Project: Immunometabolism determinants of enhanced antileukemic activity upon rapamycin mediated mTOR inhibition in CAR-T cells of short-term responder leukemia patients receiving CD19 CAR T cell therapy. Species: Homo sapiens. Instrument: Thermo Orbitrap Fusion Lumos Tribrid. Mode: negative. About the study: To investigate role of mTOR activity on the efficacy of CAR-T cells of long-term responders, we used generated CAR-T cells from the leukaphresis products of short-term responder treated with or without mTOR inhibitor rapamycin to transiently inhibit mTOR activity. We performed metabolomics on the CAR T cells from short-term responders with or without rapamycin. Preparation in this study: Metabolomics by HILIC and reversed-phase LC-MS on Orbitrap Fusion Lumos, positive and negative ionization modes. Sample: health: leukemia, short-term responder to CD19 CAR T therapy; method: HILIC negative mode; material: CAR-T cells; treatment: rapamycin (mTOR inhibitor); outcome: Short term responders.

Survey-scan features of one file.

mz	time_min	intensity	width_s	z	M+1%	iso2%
301.0169	9.61	4.5e4	10	-	-	-
260.0710	9.61	5.5e5	52	1	10	7
293.1759	9.61	4.4e5	34	1	19	-
394.0554	9.61	3.8e5	7	1	21	-
290.9688	9.61	3.1e5	11	1	14	-
323.0643	9.61	2.0e5	10	-	-	-
261.0629	9.61	1.7e5	8	1	21	-
299.0198	9.61	1.6e5	9	-	-	-
303.1098	9.61	1.1e5	8	-	-	-
236.1054	9.61	9.7e4	27	-	-	-
239.0076	9.61	9.5e4	9	-	-	-
292.9471	9.61	8.8e4	14	-	-	-
429.1255	9.61	8.7e4	7	-	-	-
309.1709	9.61	7.8e4	27	-	-	-
325.1844	9.61	7.4e4	41	-	-	-
312.9085	9.61	7.0e4	8	-	-	-
369.1132	9.61	6.4e4	7	-	-	-
316.8902	9.61	6.1e4	11	-	-	-
155.0099	9.61	5.7e4	4	-	-	-
260.9959	9.61	5.2e4	13	-	-	-
423.0537	9.61	5.1e4	8	-	-	-
261.9553	9.61	4.4e4	11	-	-	-
191.0198	9.62	4.5e5	14	1	8	-
353.1394	9.62	3.5e5	7	1	17	-
285.9998	9.62	2.3e5	12	1	9	-
334.0345	9.62	1.2e5	7	-	-	-
247.9976	9.62	9.8e4	6	-	-	-
285.0993	9.62	6.5e4	8	-	-	-
300.9389	9.62	6.3e4	9	-	-	-
276.9723	9.62	6.1e4	9	-	-	-
398.1237	9.62	6.1e4	13	-	-	-
327.9137	9.62	5.8e4	7	-	-	-
307.0861	9.62	5.1e4	12	-	-	-
220.9710	9.62	4.6e4	21	-	-	-
166.0720	9.63	1.3e5	8	-	-	-
72.0091	9.63	5.8e4	7	-	-	-
195.0448	9.64	1.7e5	15	-	-	-
114.9205	9.64	1.3e5	47	-	-	-
118.9269	9.64	9.6e4	29	-	-	-
287.9788	9.64	4.3e4	14	-	-	-
227.0162	9.64	4.3e4	10	-	-	-
98.9720	9.65	3.3e5	15	-	-	-
100.9337	9.65	3.0e5	12	-	-	-
115.9208	9.65	1.3e5	14	-	-	-
245.9837	9.65	1.1e5	13	-	-	-
274.9754	9.65	1.0e5	9	-	-	-
167.0791	9.65	9.6e4	8	-	-	-
173.0455	9.65	7.3e4	14	-	-	-
132.9235	9.65	5.3e4	15	-	-	-
111.0088	9.65	5.0e4	21	-	-	-
223.0337	9.66	4.2e5	9	-	-	-
195.9058	9.66	9.6e4	16	-	-	-
165.0611	9.66	6.1e4	5	-	-	-
215.0924	9.66	4.4e4	33	-	-	-
73.0295	9.67	4.4e5	12	-	-	-
225.0307	9.67	1.2e5	9	-	-	-
263.0520	9.67	1.1e5	10	-	-	-
165.0879	9.67	6.7e4	7	-	-	-
339.0396	9.67	5.2e4	10	-	-	-
170.9112	9.67	5.2e4	22	-	-	-
165.0196	9.68	1.6e5	16	-	-	-
250.0526	9.68	5.8e4	9	-	-	-
302.0548	9.68	4.7e4	12	-	-	-
94.9807	9.69	1.5e5	47	-	-	-
357.0618	9.69	6.7e4	4	-	-	-
311.1688	9.69	6.5e4	47	-	-	-
159.0663	9.69	6.2e4	36	-	-	-
187.0976	9.69	5.1e4	17	-	-	-
117.9287	9.70	3.4e5	46	-	-	-
119.9470	9.70	3.2e5	22	-	-	-
121.9441	9.70	1.0e5	32	-	-	-
161.9137	9.70	9.9e4	21	-	-	-
298.0699	9.71	3.0e5	9	-	-	-
325.0890	9.71	2.2e5	9	1	12	-
300.0671	9.71	1.1e5	11	-	-	-
96.9763	9.71	2.4e5	23	-	-	-
98.0248	9.71	2.1e5	9	-	-	-
145.0507	9.71	6.4e4	65	-	-	-
89.0264	9.71	5.3e4	3	-	-	-
201.1132	9.71	5.0e4	20	-	-	-
129.0194	9.72	7.4e4	62	-	-	-
89.0271	9.72	5.3e4	4	-	-	-
196.9019	9.73	7.0e4	14	-	-	-
248.0710	9.73	5.1e4	11	-	-	-
116.9341	9.73	5.1e4	11	-	-	-
264.0659	9.73	4.7e4	14	-	-	-
192.9586	9.74	1.1e5	22	-	-	-
72.9931	9.74	9.7e4	62	-	-	-
212.0904	9.74	6.5e4	6	-	-	-
201.9061	9.74	4.8e4	19	-	-	-
218.1033	9.75	3.2e5	4	1	11	-
144.9235	9.75	5.9e4	15	-	-	-
187.8610	9.75	5.7e4	12	-	-	-
155.0098	9.75	5.5e4	5	-	-	-
236.9713	9.75	4.7e4	26	-	-	-
235.9536	9.76	2.1e5	13	-	-	-
116.0100	9.76	1.7e5	11	-	-	-
217.0030	9.77	5.9e5	24	1	8	-
168.8362	9.77	2.4e5	20	-	-	-
325.0244	9.77	1.7e5	6	-	-	-
352.0434	9.77	9.0e4	6	-	-	-
201.0255	9.77	6.9e4	25	-	-	-
327.0213	9.77	6.2e4	6	-	-	-
170.8332	9.78	3.6e5	21	-	-	-
172.8305	9.78	1.9e5	20	-	-	-
174.8286	9.78	8.4e4	22	-	-	-
98.9720	9.79	5.0e5	8	-	-	-
116.9725	9.79	1.5e5	11	-	-	-
118.9695	9.79	4.9e4	9	-	-	-
172.9579	9.80	5.4e5	6	-	-	-
108.9020	9.80	3.1e5	2	-	-	-
110.8991	9.80	2.0e5	2	-	-	-
135.9209	9.80	1.4e5	2	-	-	-
236.9529	9.80	1.4e5	19	-	-	-
239.0076	9.80	9.3e4	2	-	-	-
174.9540	9.80	8.4e4	6	-	-	-
113.9890	9.80	7.6e4	62	-	-	-
340.9983	9.80	7.2e4	2	-	-	-
137.9181	9.80	5.4e4	2	-	-	-
132.9464	9.80	3.9e5	2	-	-	-
196.9943	9.80	2.8e5	3	-	-	-
263.0520	9.80	2.3e5	3	-	-	-
162.9399	9.80	1.3e5	2	-	-	-
154.9475	9.80	1.0e5	8	-	-	-
266.0265	9.80	6.0e4	2	-	-	-
173.9574	9.80	5.4e4	8	-	-	-
143.9915	9.80	5.1e4	6	-	-	-
232.9796	9.80	4.4e4	5	-	-	-
221.0307	9.81	2.8e5	3	-	-	-
159.9653	9.81	1.8e5	3	-	-	-
87.0200	9.81	1.7e5	3	-	-	-
328.9006	9.81	1.5e5	7	-	-	-
244.0827	9.81	1.4e5	3	-	-	-
426.8776	9.81	1.1e5	5	-	-	-
262.0932	9.81	9.2e4	2	-	-	-
330.8982	9.81	8.8e4	3	-	-	-
281.1077	9.81	7.7e4	2	-	-	-
428.8753	9.81	6.7e4	2	-	-	-
273.9786	9.81	6.6e4	3	-	-	-
263.0972	9.83	6.4e5	4	1	11	4
147.0677	9.83	1.0e5	4	-	-	-
233.0867	9.83	9.9e4	4	-	-	-
130.9312	9.84	1.3e5	8	-	-	-
147.9466	9.84	6.5e4	58	-	-	-
132.9295	9.85	5.9e4	8	-	-	-
242.9503	9.86	4.7e4	6	-	-	-
436.9065	9.87	5.3e5	6	1	12	32
534.8838	9.87	2.4e5	6	1	13	36
744.8545	9.87	2.0e5	6	1	19	53
187.0014	9.87	8.6e4	11	-	-	-
650.8746	9.87	5.6e4	5	-	-	-
324.9137	9.87	5.1e4	6	-	-	-
730.8384	9.87	4.8e4	8	-	-	-
154.8976	9.87	4.6e4	6	-	-	-
422.8909	9.87	4.5e4	5	-	-	-
240.9523	9.88	3.4e5	5	-	-	-
132.9465	9.88	3.3e5	20	-	-	-
115.0401	9.88	1.6e5	3	-	-	-
128.9596	9.88	1.4e5	8	-	-	-
454.9191	9.88	1.3e5	6	-	-	-
394.2521	9.88	1.1e5	7	-	-	-
97.9772	9.88	6.7e4	4	-	-	-
159.1255	9.88	4.8e4	5	-	-	-
646.8771	9.89	6.4e5	6	1	14	42
134.9436	9.89	1.3e5	21	-	-	-
157.9904	9.89	1.3e5	5	-	-	-
356.9416	9.89	1.2e5	5	-	-	-
171.0065	9.89	1.0e5	6	-	-	-
146.9261	9.89	8.1e4	6	-	-	-
552.8966	9.89	7.4e4	6	-	-	-
139.9757	9.89	6.8e4	6	-	-	-
228.0643	9.90	3.3e5	7	1	9	6
85.0044	9.90	2.8e5	4	-	-	-
336.9711	9.90	1.5e5	18	-	-	-
632.8613	9.90	1.4e5	6	1	16	43
156.7204	9.90	4.7e4	5	-	-	-
156.9786	9.91	1.9e5	8	-	-	-
280.9655	9.91	5.9e4	9	-	-	-
159.9982	9.91	4.8e4	6	-	-	-
210.9626	9.93	8.4e4	10	-	-	-
73.0295	9.95	3.5e5	29	-	-	-
221.0307	9.97	2.7e5	4	-	-	-
121.0295	9.97	1.4e5	4	-	-	-
221.0601	9.97	8.2e4	8	-	-	-
114.9363	9.97	7.2e4	28	-	-	-
273.9786	9.97	6.0e4	4	-	-	-
524.8546	9.97	5.0e4	9	-	-	-
87.0200	9.99	4.5e5	8	1	3	-
87.0088	9.99	2.7e5	11	-	-	-
101.0245	9.99	2.6e5	10	-	-	-
159.9653	9.99	2.1e5	10	-	-	-
434.9480	9.99	8.8e4	16	-	-	-
271.1035	10.00	5.0e4	5	-	-	-
295.0646	10.00	5.0e4	5	-	-	-
98.9069	10.00	4.6e4	30	-	-	-
201.0129	10.01	5.3e4	7	-	-	-
125.8999	10.02	9.6e4	26	-	-	-
238.9940	10.03	6.8e4	25	-	-	-
123.9021	10.04	2.2e5	24	-	-	-
116.0353	10.04	1.1e5	7	-	-	-
